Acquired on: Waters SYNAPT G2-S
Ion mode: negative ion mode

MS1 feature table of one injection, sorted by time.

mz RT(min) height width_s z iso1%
333.093 1.20 3.6e3 6 1 19
468.099 1.20 3.2e3 5 - -
152.035 1.20 3.1e3 5 - -
153.031 1.20 2.7e3 11 - -
333.031 1.20 2.5e3 5 1 13
311.049 1.20 2.5e3 5 - -
111.020 1.20 1.9e3 6 - -
140.036 1.20 1.9e3 5 - -
396.137 1.20 1.6e3 5 - -
533.123 1.20 1.3e3 5 - -
490.080 1.20 1.0e3 5 - -
342.986 1.20 9.6e2 6 - -
272.088 1.20 9.2e2 11 - -
428.073 1.20 8.4e2 6 - -
522.018 1.20 8.0e2 5 - -
332.958 1.20 7.3e2 5 - -
464.125 1.20 6.9e2 7 - -
743.183 1.20 6.8e2 12 1 41
601.110 1.20 6.7e2 5 - -
122.025 1.20 6.4e2 5 - -
82.030 1.20 5.4e2 4 - -
709.025 1.20 4.4e2 9 - -
124.040 1.20 4.2e2 4 - -
379.036 1.20 4.2e2 4 - -
424.135 1.22 4.2e3 4 - -
446.117 1.22 1.8e3 5 - -
347.109 1.22 1.2e3 7 - -
374.156 1.22 7.0e2 6 - -
486.103 1.22 6.3e2 8 - -
545.173 1.22 5.8e2 6 - -
338.023 1.22 5.4e2 8 - -
233.087 1.22 4.7e2 7 - -
632.180 1.22 4.1e2 10 - -
96.970 1.22 4.1e2 23 - -
218.105 1.22 4.1e2 13 - -
470.128 1.24 4.3e3 5 1 26
163.040 1.24 4.0e3 5 1 12
202.048 1.24 3.4e3 6 - -
248.054 1.24 3.2e3 6 1 10
306.095 1.24 2.6e3 4 1 16
298.069 1.24 2.1e3 12 - -
238.025 1.24 1.7e3 6 - -
119.050 1.24 1.3e3 5 - -
427.084 1.24 1.1e3 4 - -
492.109 1.24 1.1e3 6 - -
341.078 1.24 1.0e3 9 - -
421.076 1.24 9.8e2 5 - -
495.193 1.24 7.3e2 5 - -
270.036 1.24 6.9e2 7 - -
318.060 1.24 6.7e2 5 - -
240.021 1.24 6.6e2 8 - -
345.998 1.24 5.9e2 13 - -
147.067 1.24 5.6e2 7 - -
401.129 1.24 5.3e2 7 - -
93.035 1.24 5.0e2 5 - -
502.065 1.24 4.9e2 8 - -
300.023 1.24 4.4e2 6 - -
362.021 1.24 4.1e2 7 - -
324.016 1.24 4.0e2 10 - -
360.013 1.24 4.0e2 6 - -
411.085 1.25 6.8e2 10 - -
445.157 1.25 6.6e2 11 - -
355.123 1.25 6.6e2 5 - -
433.066 1.25 6.0e2 5 - -
496.172 1.25 5.7e2 8 - -
423.111 1.25 5.5e2 6 - -
518.154 1.25 5.3e2 7 - -
486.217 1.25 5.1e2 5 - -
252.088 1.25 4.7e2 8 - -
334.077 1.27 4.6e2 16 - -
342.057 1.27 4.2e2 11 - -
283.126 1.29 1.8e3 4 - -
407.080 1.29 1.3e3 6 - -
215.053 1.29 1.1e3 17 - -
117.019 1.29 1.0e3 8 - -
130.051 1.29 1.0e3 6 - -
274.038 1.29 1.0e3 13 - -
320.050 1.29 8.2e2 14 - -
429.064 1.29 6.9e2 6 - -
244.067 1.29 6.0e2 10 - -
380.090 1.29 5.7e2 18 - -
256.079 1.29 5.4e2 5 - -
270.095 1.29 5.3e2 8 - -
302.033 1.32 5.2e2 5 - -
162.042 1.32 5.2e2 11 - -
325.999 1.33 7.4e2 14 - -
413.120 1.33 6.1e2 18 - -
463.163 1.33 4.5e2 14 - -
389.160 1.33 4.4e2 7 - -
342.073 1.33 4.3e2 5 - -
644.149 1.35 5.6e2 8 - -
320.092 1.35 5.3e2 6 - -
395.177 1.35 5.0e2 15 - -
304.071 1.37 5.1e2 5 - -
186.022 1.37 5.1e2 11 - -
532.160 1.37 4.1e2 19 - -
260.045 1.39 2.3e3 18 - -
276.017 1.39 1.1e3 19 - -
279.993 1.39 5.0e2 22 - -
334.048 1.39 4.9e2 15 - -
437.241 1.39 4.7e2 13 - -
640.199 1.39 4.4e2 11 - -
277.084 1.39 4.2e2 17 - -
267.108 1.40 9.8e2 4 - -
229.069 1.40 9.7e2 7 - -
562.270 1.40 8.8e2 11 - -
546.176 1.40 6.5e2 9 - -
477.178 1.40 6.2e2 14 - -
630.255 1.40 6.2e2 7 - -
511.116 1.40 6.1e2 5 - -
403.175 1.40 5.3e2 7 - -
171.027 1.40 5.1e2 17 - -
545.165 1.40 5.1e2 8 - -
324.104 1.40 5.0e2 7 - -
219.983 1.40 5.0e2 20 - -
504.226 1.42 2.3e3 12 1 21
103.040 1.42 2.3e3 18 - -
430.222 1.42 2.0e3 14 1 24
188.046 1.42 1.8e3 18 - -
351.150 1.42 1.7e3 14 - -
288.054 1.42 1.2e3 13 - -
351.077 1.42 8.5e2 19 - -
599.270 1.42 8.5e2 11 - -
498.209 1.42 8.1e2 11 - -
409.192 1.42 7.8e2 9 - -
411.088 1.42 6.8e2 11 - -
190.043 1.42 6.4e2 16 - -
318.086 1.42 4.8e2 11 - -
614.163 1.42 4.8e2 10 - -
361.106 1.44 3.9e3 16 1 20
436.239 1.44 2.8e3 12 1 27
345.134 1.44 2.2e3 16 1 19
726.299 1.44 1.4e3 12 1 35
589.315 1.44 1.3e3 13 1 31
572.213 1.44 9.9e2 13 - -
657.301 1.44 8.8e2 9 - -
487.126 1.44 7.2e2 15 - -
514.179 1.44 7.0e2 16 1 35
478.108 1.44 6.7e2 10 - -
583.299 1.44 6.3e2 5 - -
742.392 1.44 6.1e2 5 - -
582.168 1.44 5.4e2 15 - -
667.259 1.44 5.4e2 7 - -
305.087 1.44 5.3e2 9 - -
298.127 1.44 5.2e2 14 - -
315.100 1.45 1.8e3 16 - -
419.138 1.45 1.4e3 12 - -
405.114 1.45 8.6e2 10 - -
230.012 1.45 8.3e2 22 - -
778.185 1.45 5.1e2 9 - -
436.143 1.45 4.9e2 15 - -
477.152 1.45 4.9e2 19 - -
186.023 1.45 4.4e2 10 - -
429.092 1.45 4.3e2 9 - -
488.136 1.47 3.1e3 14 - -
445.215 1.47 2.7e3 16 1 24
476.092 1.47 2.4e3 7 1 30
355.184 1.47 9.7e2 9 1 26
498.075 1.47 7.5e2 5 - -
709.195 1.47 7.4e2 13 - -
514.185 1.47 5.5e2 17 - -
328.032 1.47 5.4e2 22 - -
598.292 1.47 5.0e2 12 - -
232.028 1.47 4.1e2 14 - -
641.211 1.50 1.9e3 13 1 32
794.287 1.50 1.1e3 11 - -
292.139 1.50 7.3e2 18 - -
673.152 1.50 4.7e2 12 - -
613.134 1.50 4.2e2 14 - -
346.056 1.52 2.7e3 7 1 15
137.036 1.52 9.0e2 13 - -
211.001 1.52 8.9e2 7 - -
735.275 1.52 7.6e2 8 - -
624.109 1.52 6.1e2 15 - -
290.111 1.52 5.5e2 9 - -
764.124 1.52 5.0e2 9 - -
244.119 1.52 4.3e2 19 - -
573.224 1.53 3.6e3 12 1 40
778.196 1.53 1.9e3 9 1 39
482.119 1.53 1.5e3 11 1 17
605.162 1.53 1.4e3 7 1 24
583.180 1.53 7.7e2 13 - -
879.373 1.53 6.4e2 11 - -
720.283 1.53 6.3e2 6 - -
931.274 1.53 6.1e2 8 - -
614.136 1.53 5.7e2 12 - -
669.147 1.53 5.0e2 8 - -
550.106 1.53 4.8e2 11 - -
254.065 1.53 4.5e2 6 - -
758.235 1.53 4.1e2 7 - -
367.148 1.53 4.1e2 4 - -
295.127 1.55 3.5e3 5 - -
452.086 1.55 3.1e3 12 1 25
863.286 1.55 1.9e3 5 1 34
704.194 1.55 1.2e3 6 - -
567.208 1.55 1.1e3 7 - -
366.996 1.55 1.1e3 9 - -
489.139 1.55 7.7e2 13 - -
857.266 1.55 6.9e2 8 - -
457.178 1.55 6.8e2 4 - -
636.118 1.55 6.6e2 9 - -
697.203 1.55 6.5e2 8 - -
92.026 1.55 6.4e2 8 - -
635.194 1.55 6.2e2 11 - -
267.647 1.55 6.1e2 6 - -
742.146 1.55 6.0e2 4 - -
427.096 1.55 5.8e2 5 - -
1016.358 1.55 5.4e2 11 - -
875.248 1.55 4.7e2 4 - -
405.065 1.55 4.3e2 13 - -
589.072 1.57 3.8e3 6 1 25
611.054 1.57 2.7e3 6 1 26
1137.252 1.57 2.2e3 4 1 39
535.153 1.57 1.8e3 5 1 18
722.172 1.57 1.6e3 5 - -
901.112 1.57 1.4e3 4 1 29
1000.269 1.57 1.4e3 5 1 52
1138.251 1.57 1.3e3 4 - -
325.107 1.57 1.3e3 6 - -
588.064 1.57 1.1e3 7 - -
863.169 1.57 1.1e3 4 - -
573.109 1.57 1.1e3 7 - -
619.105 1.57 1.0e3 6 - -
841.182 1.57 8.7e2 4 - -
356.968 1.57 8.3e2 10 - -
414.070 1.57 7.6e2 10 - -
923.094 1.57 6.7e2 5 - -
905.154 1.57 6.4e2 6 1 56
1068.254 1.57 6.3e2 6 - -
1162.322 1.57 5.9e2 4 1 80
520.072 1.57 5.4e2 13 - -
267.586 1.57 5.4e2 7 - -
267.659 1.57 4.9e2 6 - -
772.177 1.57 4.8e2 5 - -
226.108 1.57 4.8e2 18 - -
609.186 1.57 4.5e2 18 - -
879.130 1.57 4.4e2 6 - -
1153.346 1.57 4.2e2 4 - -
323.008 1.57 4.0e2 16 - -
872.261 1.59 2.5e3 7 1 43
615.093 1.59 2.0e3 7 1 31
387.029 1.59 1.6e3 11 - -
915.181 1.59 1.5e3 6 1 34
556.123 1.59 1.4e3 19 - -
869.178 1.59 1.2e3 5 1 59
492.169 1.59 8.9e2 6 - -
573.130 1.59 8.2e2 6 1 42
267.570 1.59 6.7e2 6 - -
862.205 1.59 5.9e2 4 - -
579.115 1.59 5.9e2 10 - -
1010.245 1.59 5.8e2 5 - -
421.098 1.59 5.1e2 7 - -
673.176 1.59 5.0e2 12 - -
552.191 1.59 5.0e2 12 - -
832.119 1.59 4.9e2 5 - -
435.112 1.59 4.8e2 16 - -
647.029 1.59 4.6e2 6 - -
687.090 1.59 4.2e2 6 - -
647.102 1.59 4.2e2 6 - -
693.108 1.60 2.9e3 5 1 23
719.186 1.60 2.3e3 7 1 25
572.146 1.60 1.7e3 6 1 22
366.998 1.60 1.6e3 12 - -
397.030 1.60 1.3e3 6 - -
761.093 1.60 8.5e2 4 - -
434.125 1.60 6.7e2 9 - -
514.153 1.60 5.8e2 15 - -
983.171 1.60 5.2e2 7 - -
640.131 1.60 4.7e2 7 - -
413.002 1.60 4.2e2 9 - -
471.035 1.62 1.7e3 6 - -
539.022 1.62 1.2e3 6 - -
229.069 1.62 1.1e3 4 - -
607.266 1.62 8.5e2 11 - -
215.054 1.62 8.3e2 6 - -
650.186 1.62 6.7e2 9 - -
607.007 1.62 5.8e2 3 - -
465.018 1.62 5.6e2 6 - -
533.004 1.62 4.1e2 7 - -
103.040 1.64 2.2e3 6 - -
360.127 1.64 1.9e3 10 1 18
350.070 1.64 1.5e3 6 - -
224.090 1.64 1.5e3 10 - -
403.046 1.64 1.3e3 10 1 23
202.108 1.64 1.1e3 17 - -
150.042 1.64 1.1e3 6 - -
350.098 1.64 7.9e2 21 - -
418.168 1.64 7.3e2 6 - -
171.028 1.64 7.1e2 5 - -
286.060 1.64 6.4e2 17 - -
787.173 1.64 6.2e2 9 - -
555.154 1.64 5.9e2 6 - -
314.121 1.64 5.3e2 21 - -
284.111 1.64 4.5e2 27 - -
270.096 1.65 8.6e2 11 - -
513.075 1.65 5.3e2 6 - -
236.090 1.65 4.3e2 9 - -
633.086 1.68 1.1e3 9 - -
881.237 1.68 7.5e2 8 - -
473.082 1.68 7.5e2 6 - -
744.252 1.68 7.2e2 10 1 47
292.077 1.68 6.4e2 8 - -
529.050 1.68 6.0e2 9 - -
138.056 1.68 5.4e2 7 - -
722.274 1.68 4.8e2 7 - -
451.106 1.70 2.6e3 7 1 23
565.099 1.70 2.5e3 8 1 18
405.095 1.70 2.3e3 7 1 23
587.080 1.70 1.8e3 7 - -
487.084 1.70 1.5e3 8 - -
655.068 1.70 1.0e3 8 1 27
182.046 1.70 8.8e2 8 - -
465.102 1.70 7.1e2 9 - -
619.017 1.70 6.7e2 4 - -
581.067 1.70 6.4e2 7 - -
489.081 1.70 5.2e2 9 - -
717.039 1.70 4.3e2 7 - -
519.093 1.72 2.0e3 9 1 20
360.064 1.72 6.4e2 15 - -
541.070 1.72 5.4e2 8 - -
723.053 1.72 4.8e2 7 - -
172.062 1.73 7.1e2 5 - -
701.075 1.73 6.8e2 8 - -
634.092 1.73 4.2e2 5 - -
218.982 1.77 4.8e2 32 - -
194.905 1.80 1.6e3 39 - -
454.192 1.80 5.4e2 23 - -
330.115 1.80 4.4e2 9 - -
145.051 1.82 1.2e3 7 - -
213.038 1.82 8.9e2 6 - -
613.157 1.82 4.4e2 6 - -
591.177 1.84 1.5e3 9 1 29
184.877 1.84 6.3e2 25 - -
157.012 1.88 6.8e2 24 - -
520.908 1.88 5.6e2 31 - -
148.900 1.88 5.0e2 43 - -
316.947 1.90 1.6e3 49 - -
384.934 1.90 1.1e3 48 - -
240.910 1.90 9.2e2 33 - -
272.882 1.90 7.1e2 33 - -
146.961 1.90 6.5e2 49 - -
254.917 1.90 4.0e2 30 - -
150.916 1.92 1.0e3 46 - -
452.921 1.92 8.0e2 41 - -
266.088 1.92 5.4e2 18 - -
190.928 1.92 5.2e2 15 - -
226.877 1.92 5.1e2 26 - -
450.882 1.92 5.0e2 15 - -
228.892 1.92 4.9e2 15 - -
466.853 1.92 4.7e2 15 - -
248.960 1.93 2.6e3 51 - -
242.943 1.93 1.2e3 53 - -
237.091 1.93 7.8e2 18 - -
310.930 1.93 7.4e2 44 - -
514.891 1.93 4.2e2 6 - -
378.917 1.95 9.1e2 37 - -
446.905 1.95 6.6e2 11 - -
244.887 1.95 5.8e2 25 - -
238.932 1.95 5.2e2 13 - -
534.842 1.95 4.6e2 17 - -
398.866 1.97 8.8e2 28 - -
330.879 1.99 7.3e2 33 - -
254.926 2.00 4.5e2 8 - -
221.004 2.02 9.6e2 7 - -
166.910 2.02 9.6e2 49 - -
153.017 2.02 7.8e2 7 - -
224.938 2.02 6.3e2 19 - -
288.991 2.02 4.2e2 13 - -
198.041 2.05 4.9e2 9 - -
435.007 2.05 4.6e2 9 - -
367.019 2.07 9.0e2 8 - -
470.128 2.08 1.6e3 7 - -
341.026 2.08 1.0e3 8 1 16
589.125 2.08 4.8e2 7 - -
395.081 2.08 4.0e2 7 - -
404.974 2.10 4.7e2 13 - -
518.869 2.10 4.7e2 8 - -
509.011 2.10 4.1e2 18 - -
623.078 2.15 6.5e2 10 - -
445.119 2.17 5.5e2 7 - -
310.001 2.19 9.9e2 18 - -
419.116 2.20 8.2e2 9 - -
633.965 2.20 4.7e2 32 - -
513.964 2.20 4.6e2 22 - -
452.926 2.23 6.2e2 7 - -
606.176 2.23 5.9e2 6 - -
134.047 2.30 3.8e3 8 1 8
312.094 2.30 1.1e3 10 1 29
441.024 2.30 8.1e2 9 - -
266.089 2.32 1.9e3 10 - -
431.167 2.32 6.7e2 8 1 29
232.029 2.35 2.6e3 9 1 10
399.114 2.35 4.1e2 5 - -
144.067 2.37 2.5e3 6 - -
331.126 2.37 2.4e3 6 1 16
267.094 2.37 6.1e2 9 - -
74.025 2.37 5.9e2 7 - -
212.054 2.39 1.6e3 6 - -
565.977 2.39 5.6e2 28 - -
639.981 2.41 7.9e2 26 - -
